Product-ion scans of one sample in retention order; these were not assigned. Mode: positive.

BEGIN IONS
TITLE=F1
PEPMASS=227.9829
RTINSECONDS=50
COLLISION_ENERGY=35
187.049 100
END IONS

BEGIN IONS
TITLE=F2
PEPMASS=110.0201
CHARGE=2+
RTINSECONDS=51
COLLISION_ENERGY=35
89.698 100
98.467 22
END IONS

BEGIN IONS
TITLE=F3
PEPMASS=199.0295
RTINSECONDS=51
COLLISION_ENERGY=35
158.037 100
153.073 5
100.049 5
181.109 3
END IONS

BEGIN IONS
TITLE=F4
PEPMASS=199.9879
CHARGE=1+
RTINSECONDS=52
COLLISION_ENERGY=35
158.997 100
158.035 20
159.969 4
155.006 3
176.863 2
END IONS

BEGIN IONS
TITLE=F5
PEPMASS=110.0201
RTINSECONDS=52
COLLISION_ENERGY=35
89.609 100
98.472 21
END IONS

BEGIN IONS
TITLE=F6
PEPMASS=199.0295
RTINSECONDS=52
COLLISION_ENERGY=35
158.025 100
100.089 7
153.081 5
181.033 4
END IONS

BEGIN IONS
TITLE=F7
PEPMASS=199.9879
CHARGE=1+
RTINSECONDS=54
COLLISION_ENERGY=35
158.980 100
158.160 26
160.066 8
176.859 3
155.053 3
END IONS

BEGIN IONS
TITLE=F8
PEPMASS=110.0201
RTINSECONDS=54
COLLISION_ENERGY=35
95.909 100
107.107 89
69.070 23
66.067 15
END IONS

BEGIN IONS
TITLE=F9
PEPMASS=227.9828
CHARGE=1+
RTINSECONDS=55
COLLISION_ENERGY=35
186.913 100
END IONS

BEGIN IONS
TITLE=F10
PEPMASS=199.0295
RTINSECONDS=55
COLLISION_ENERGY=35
158.052 100
100.116 6
153.076 5
181.140 4
157.023 2
127.054 2
END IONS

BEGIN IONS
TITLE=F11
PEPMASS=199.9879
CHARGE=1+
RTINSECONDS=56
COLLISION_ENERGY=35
158.982 100
158.005 21
160.015 7
176.821 3
155.018 2
END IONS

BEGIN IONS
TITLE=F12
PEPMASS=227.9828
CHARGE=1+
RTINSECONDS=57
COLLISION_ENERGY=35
186.979 100
END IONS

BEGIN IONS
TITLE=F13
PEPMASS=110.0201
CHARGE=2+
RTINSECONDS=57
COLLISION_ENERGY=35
89.645 100
98.391 22
END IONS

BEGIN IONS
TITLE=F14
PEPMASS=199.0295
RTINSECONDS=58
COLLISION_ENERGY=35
158.026 100
100.043 6
153.124 6
181.157 3
END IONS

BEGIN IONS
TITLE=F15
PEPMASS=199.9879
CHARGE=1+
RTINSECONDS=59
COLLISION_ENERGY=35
158.982 100
158.012 21
160.058 5
155.028 3
END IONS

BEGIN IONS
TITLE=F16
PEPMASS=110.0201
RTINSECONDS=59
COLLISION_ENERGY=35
89.640 100
98.414 23
END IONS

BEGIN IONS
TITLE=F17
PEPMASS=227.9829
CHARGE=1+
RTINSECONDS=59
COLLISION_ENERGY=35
186.953 100
END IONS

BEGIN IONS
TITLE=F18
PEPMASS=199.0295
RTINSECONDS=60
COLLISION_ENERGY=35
158.008 100
74.065 16
153.021 5
100.127 5
181.022 4
END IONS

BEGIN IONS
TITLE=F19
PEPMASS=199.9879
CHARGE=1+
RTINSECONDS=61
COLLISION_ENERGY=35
159.006 100
158.146 26
160.023 5
155.112 3
176.835 2
END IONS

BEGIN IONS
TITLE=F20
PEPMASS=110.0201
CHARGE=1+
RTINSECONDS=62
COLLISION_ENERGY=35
108.142 100
81.007 67
83.028 27
68.977 13
END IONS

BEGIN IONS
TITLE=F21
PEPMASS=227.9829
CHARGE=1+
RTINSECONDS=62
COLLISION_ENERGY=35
186.925 100
END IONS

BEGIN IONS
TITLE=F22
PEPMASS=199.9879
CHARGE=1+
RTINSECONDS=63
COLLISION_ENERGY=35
159.001 100
158.148 25
159.997 4
155.036 3
END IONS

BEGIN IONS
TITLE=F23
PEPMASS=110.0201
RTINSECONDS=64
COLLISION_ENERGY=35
105.040 100
65.933 62
67.069 47
107.127 46
69.039 28
108.088 22
81.997 13
END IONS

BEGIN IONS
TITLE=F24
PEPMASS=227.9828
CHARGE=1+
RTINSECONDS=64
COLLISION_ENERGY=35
186.916 100
END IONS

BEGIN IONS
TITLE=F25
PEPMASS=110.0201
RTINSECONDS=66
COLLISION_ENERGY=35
89.617 100
98.376 21
END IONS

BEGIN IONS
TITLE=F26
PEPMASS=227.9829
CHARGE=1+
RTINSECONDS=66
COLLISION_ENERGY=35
186.974 100
END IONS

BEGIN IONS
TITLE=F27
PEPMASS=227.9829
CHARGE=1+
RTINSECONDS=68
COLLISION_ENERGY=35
186.951 100
END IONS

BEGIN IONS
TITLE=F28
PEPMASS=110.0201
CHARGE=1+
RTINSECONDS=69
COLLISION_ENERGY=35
89.638 100
98.416 21
END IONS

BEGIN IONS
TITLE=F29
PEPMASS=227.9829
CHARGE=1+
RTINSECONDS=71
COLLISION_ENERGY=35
187.012 100
END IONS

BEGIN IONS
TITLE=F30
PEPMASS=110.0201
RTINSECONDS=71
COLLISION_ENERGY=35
83.107 100
106.998 51
66.068 13
END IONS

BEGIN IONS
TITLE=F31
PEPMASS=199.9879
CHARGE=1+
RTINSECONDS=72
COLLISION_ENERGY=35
158.990 100
158.189 32
160.028 7
155.138 4
176.849 3
END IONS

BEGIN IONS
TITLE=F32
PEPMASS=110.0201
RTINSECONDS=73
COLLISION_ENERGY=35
104.999 100
69.009 61
106.106 29
108.043 8
94.061 6
END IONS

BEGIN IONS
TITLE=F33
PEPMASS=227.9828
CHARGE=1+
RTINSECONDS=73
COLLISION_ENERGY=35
186.940 100
END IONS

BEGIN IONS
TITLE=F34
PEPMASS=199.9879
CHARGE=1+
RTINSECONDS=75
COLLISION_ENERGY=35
159.002 100
158.017 13
160.053 3
END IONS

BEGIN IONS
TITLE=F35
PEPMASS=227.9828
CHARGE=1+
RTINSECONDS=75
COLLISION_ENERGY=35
186.902 100
END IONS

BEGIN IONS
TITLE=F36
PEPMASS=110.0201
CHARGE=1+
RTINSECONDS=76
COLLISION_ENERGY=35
108.105 100
69.071 65
106.918 60
65.915 23
END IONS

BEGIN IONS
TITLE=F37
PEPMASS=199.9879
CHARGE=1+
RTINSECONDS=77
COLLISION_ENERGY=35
158.996 100
158.011 21
159.981 6
155.034 3
176.906 3
END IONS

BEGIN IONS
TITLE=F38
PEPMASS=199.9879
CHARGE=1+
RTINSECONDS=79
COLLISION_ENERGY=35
158.989 100
158.009 21
159.995 5
176.826 3
155.095 2
END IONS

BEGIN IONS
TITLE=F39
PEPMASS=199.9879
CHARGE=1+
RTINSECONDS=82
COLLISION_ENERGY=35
158.972 100
158.022 21
160.101 6
155.047 3
END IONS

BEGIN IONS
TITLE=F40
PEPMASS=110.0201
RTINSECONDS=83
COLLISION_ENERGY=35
89.594 100
98.480 25
END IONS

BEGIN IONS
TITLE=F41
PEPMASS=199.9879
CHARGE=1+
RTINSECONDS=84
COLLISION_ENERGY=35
159.006 100
158.004 21
160.039 5
155.049 3
176.939 2
END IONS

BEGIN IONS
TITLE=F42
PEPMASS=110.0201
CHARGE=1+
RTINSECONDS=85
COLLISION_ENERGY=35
95.090 100
68.967 84
107.047 72
END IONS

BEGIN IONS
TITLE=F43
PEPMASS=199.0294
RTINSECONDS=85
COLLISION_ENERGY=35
158.028 100
100.115 6
153.066 6
181.177 4
157.188 4
END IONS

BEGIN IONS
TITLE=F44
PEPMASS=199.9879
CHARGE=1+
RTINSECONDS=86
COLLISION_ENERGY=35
158.992 100
158.165 24
159.989 3
END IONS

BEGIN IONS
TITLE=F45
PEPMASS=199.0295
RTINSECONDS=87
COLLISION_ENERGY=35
157.992 100
74.069 20
100.127 9
153.106 5
181.145 4
156.929 2
END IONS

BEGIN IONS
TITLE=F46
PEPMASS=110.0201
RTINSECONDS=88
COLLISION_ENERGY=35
89.644 100
98.491 22
END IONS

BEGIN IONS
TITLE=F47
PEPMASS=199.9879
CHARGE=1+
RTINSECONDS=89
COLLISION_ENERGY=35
158.983 100
158.030 20
160.033 5
155.022 4
END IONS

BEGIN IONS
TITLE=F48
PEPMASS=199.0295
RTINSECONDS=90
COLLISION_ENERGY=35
158.159 100
74.108 21
100.091 10
153.073 6
181.084 4
178.177 3
END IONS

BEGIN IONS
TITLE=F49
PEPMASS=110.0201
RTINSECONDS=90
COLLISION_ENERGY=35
106.927 100
66.092 47
106.143 32
END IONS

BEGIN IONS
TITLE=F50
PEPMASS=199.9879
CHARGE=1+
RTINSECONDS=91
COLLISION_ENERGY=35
158.986 100
158.153 27
160.032 6
155.030 2
END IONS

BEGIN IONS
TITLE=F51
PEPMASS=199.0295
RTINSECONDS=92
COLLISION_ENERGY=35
158.014 100
74.068 22
100.109 7
153.097 6
181.147 4
END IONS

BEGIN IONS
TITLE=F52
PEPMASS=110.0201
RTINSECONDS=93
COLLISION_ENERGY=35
107.146 100
82.042 30
105.003 29
68.042 14
END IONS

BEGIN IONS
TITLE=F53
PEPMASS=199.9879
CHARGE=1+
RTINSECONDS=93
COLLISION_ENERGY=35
159.030 100
158.125 27
159.991 7
176.893 3
155.048 2
END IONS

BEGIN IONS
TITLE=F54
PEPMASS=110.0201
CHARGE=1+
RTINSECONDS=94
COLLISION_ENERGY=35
105.035 100
69.042 41
66.090 36
82.090 24
END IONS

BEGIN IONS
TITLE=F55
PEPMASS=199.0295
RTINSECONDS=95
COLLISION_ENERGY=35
157.979 100
74.046 18
100.134 6
181.124 4
153.083 4
END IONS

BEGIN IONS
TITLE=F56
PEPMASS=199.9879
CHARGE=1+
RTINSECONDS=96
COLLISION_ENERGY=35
159.009 100
158.130 29
160.034 6
155.155 3
END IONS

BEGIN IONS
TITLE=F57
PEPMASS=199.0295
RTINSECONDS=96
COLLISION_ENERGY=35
158.054 100
74.097 19
100.128 7
153.071 6
181.104 5
END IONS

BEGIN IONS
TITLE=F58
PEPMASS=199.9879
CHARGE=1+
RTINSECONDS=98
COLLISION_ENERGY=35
159.002 100
158.150 28
160.039 8
155.095 4
176.835 3
END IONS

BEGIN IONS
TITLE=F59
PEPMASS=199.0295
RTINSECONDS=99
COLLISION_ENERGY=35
157.990 100
74.108 21
100.124 7
153.067 5
181.123 4
127.079 2
END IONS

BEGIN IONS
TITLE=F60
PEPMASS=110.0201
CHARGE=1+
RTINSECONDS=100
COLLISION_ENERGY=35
104.958 100
81.065 34
67.027 23
END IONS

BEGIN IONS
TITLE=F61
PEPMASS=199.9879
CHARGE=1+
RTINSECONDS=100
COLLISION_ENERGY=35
159.004 100
158.148 29
159.944 8
155.135 3
176.784 3
END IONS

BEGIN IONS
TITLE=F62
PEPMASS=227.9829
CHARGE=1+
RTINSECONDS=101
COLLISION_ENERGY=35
186.904 100
END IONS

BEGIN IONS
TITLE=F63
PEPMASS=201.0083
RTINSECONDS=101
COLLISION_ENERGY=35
159.998 100
155.096 64
159.065 20
182.978 18
185.806 12
178.009 3
END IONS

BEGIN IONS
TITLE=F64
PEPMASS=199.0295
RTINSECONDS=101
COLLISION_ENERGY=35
157.972 100
74.080 22
153.088 5
181.186 4
127.011 2
END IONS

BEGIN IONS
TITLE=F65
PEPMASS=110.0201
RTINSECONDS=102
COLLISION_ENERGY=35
104.961 100
81.072 77
92.107 63
END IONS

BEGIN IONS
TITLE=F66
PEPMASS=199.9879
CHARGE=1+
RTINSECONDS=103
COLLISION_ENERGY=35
159.026 100
158.017 21
159.956 6
155.037 4
END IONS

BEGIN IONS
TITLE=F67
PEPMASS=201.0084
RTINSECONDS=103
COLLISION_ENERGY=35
159.959 100
155.087 61
182.953 18
159.004 17
185.803 12
177.875 3
END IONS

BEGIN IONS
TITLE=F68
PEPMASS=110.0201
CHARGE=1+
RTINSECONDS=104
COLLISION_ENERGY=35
82.078 100
104.948 74
69.103 64
66.005 62
67.070 43
END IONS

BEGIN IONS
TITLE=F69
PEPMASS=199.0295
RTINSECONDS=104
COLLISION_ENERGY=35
158.093 100
74.086 22
153.065 5
181.091 4
END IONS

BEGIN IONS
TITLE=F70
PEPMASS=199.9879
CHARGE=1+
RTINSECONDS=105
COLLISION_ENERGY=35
159.005 100
158.120 27
160.035 6
155.042 3
176.924 2
END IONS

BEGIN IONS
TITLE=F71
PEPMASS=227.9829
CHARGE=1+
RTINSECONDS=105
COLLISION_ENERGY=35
186.899 100
END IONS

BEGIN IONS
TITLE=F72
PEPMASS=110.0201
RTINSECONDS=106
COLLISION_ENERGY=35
89.624 100
98.471 24
END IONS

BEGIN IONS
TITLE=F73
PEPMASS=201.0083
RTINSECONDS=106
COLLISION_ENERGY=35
160.074 100
154.957 91
159.052 24
183.043 24
185.812 18
178.052 3
114.144 3
END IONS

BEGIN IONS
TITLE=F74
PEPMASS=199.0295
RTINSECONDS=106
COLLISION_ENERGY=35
158.002 100
153.098 4
181.204 4
END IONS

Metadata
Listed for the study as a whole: Physcomitrium patens, blank sample
MS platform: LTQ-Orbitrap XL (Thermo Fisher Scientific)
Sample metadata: strain: Gransden; organism: Physcomitrium patens; treatment: 34S treatment; tissue: gametophore
Data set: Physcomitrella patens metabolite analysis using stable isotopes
